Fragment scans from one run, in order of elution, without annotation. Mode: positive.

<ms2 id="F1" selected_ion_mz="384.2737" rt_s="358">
<peak_mz>136.9302 162.9491 180.9480 222.0290 262.2535 264.2710 288.9315 375.2645 381.1595 384.2719</peak_mz>
<I>0.04 0.18 0.03 0.06 0.11 0.04 0.10 0.09 0.04 1.00</I>
</ms2>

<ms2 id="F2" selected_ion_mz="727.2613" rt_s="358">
<peak_mz>184.0693 543.4827 544.5004 585.4750 586.4889 666.4832 667.4938 668.4929 668.5186 725.5787</peak_mz>
<I>0.20 0.17 0.79 0.66 0.36 0.19 0.77 1.00 0.92 0.47</I>
</ms2>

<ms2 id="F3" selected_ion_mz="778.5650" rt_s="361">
<peak_mz>184.0731 185.0758 573.4990 595.4694 719.4655 728.5823 732.5511 733.5542 734.5594 778.5548</peak_mz>
<I>0.46 0.03 0.02 0.06 0.07 0.02 0.78 0.54 0.02 1.00</I>
</ms2>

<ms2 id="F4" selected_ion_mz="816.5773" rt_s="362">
<peak_mz>184.0734 185.0777 627.5309 733.5604 758.5657 806.5680 807.5726 808.5798 809.5858 816.5871</peak_mz>
<I>0.31 0.03 0.09 0.07 0.02 0.30 0.56 0.52 0.23 1.00</I>
</ms2>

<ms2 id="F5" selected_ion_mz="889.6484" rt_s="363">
<peak_mz>184.0728 629.5523 806.5668 871.6271 889.6428</peak_mz>
<I>0.12 0.30 1.00 0.01 0.08</I>
</ms2>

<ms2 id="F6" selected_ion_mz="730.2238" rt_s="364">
<peak_mz>86.0974 125.0005 184.0735 185.0758 705.6021 711.5801 712.5796 727.5709</peak_mz>
<I>0.02 0.03 1.00 0.08 0.03 0.02 0.03 0.05</I>
</ms2>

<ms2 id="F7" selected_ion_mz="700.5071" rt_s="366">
<peak_mz>252.2695 264.2690 282.2809 502.4994 504.5103 520.5087 538.5222 682.5612 683.4824 700.5086</peak_mz>
<I>0.05 0.50 0.04 0.13 0.03 0.55 0.08 1.00 0.09 0.04</I>
</ms2>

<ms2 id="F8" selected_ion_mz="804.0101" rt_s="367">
<peak_mz>146.9819 184.0738 185.0783 599.4943 621.4836 745.4784 782.5728 783.5745 784.5269 784.5775</peak_mz>
<I>0.05 0.73 0.09 0.06 0.49 0.56 0.83 1.00 0.04 0.24</I>
</ms2>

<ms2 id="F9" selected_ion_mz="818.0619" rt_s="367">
<peak_mz>184.0723 717.5943 758.6008 759.5789 782.5891 783.5654 785.5641 804.5469 806.5539 818.0566</peak_mz>
<I>0.44 0.15 0.08 1.00 0.14 0.13 0.10 0.06 0.06 0.10</I>
</ms2>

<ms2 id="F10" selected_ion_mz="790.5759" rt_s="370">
<peak_mz>124.9992 184.0731 478.3227 502.3227 526.3279 649.5217 661.9252 782.5707 788.0259 790.5687</peak_mz>
<I>0.01 0.19 0.01 0.01 0.01 0.06 0.01 0.50 0.01 1.00</I>
</ms2>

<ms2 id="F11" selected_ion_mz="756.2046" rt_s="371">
<peak_mz>184.0720</peak_mz>
<I>1.00</I>
</ms2>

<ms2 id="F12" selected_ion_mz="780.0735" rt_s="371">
<peak_mz>146.9803 184.0738 185.0776 597.4855 721.4812 758.5694 759.5675 759.6230 760.5671 760.5941</peak_mz>
<I>0.04 0.53 0.05 0.28 0.31 0.74 1.00 0.03 0.20 0.18</I>
</ms2>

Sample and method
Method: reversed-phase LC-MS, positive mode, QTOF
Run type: pooled QC
Study: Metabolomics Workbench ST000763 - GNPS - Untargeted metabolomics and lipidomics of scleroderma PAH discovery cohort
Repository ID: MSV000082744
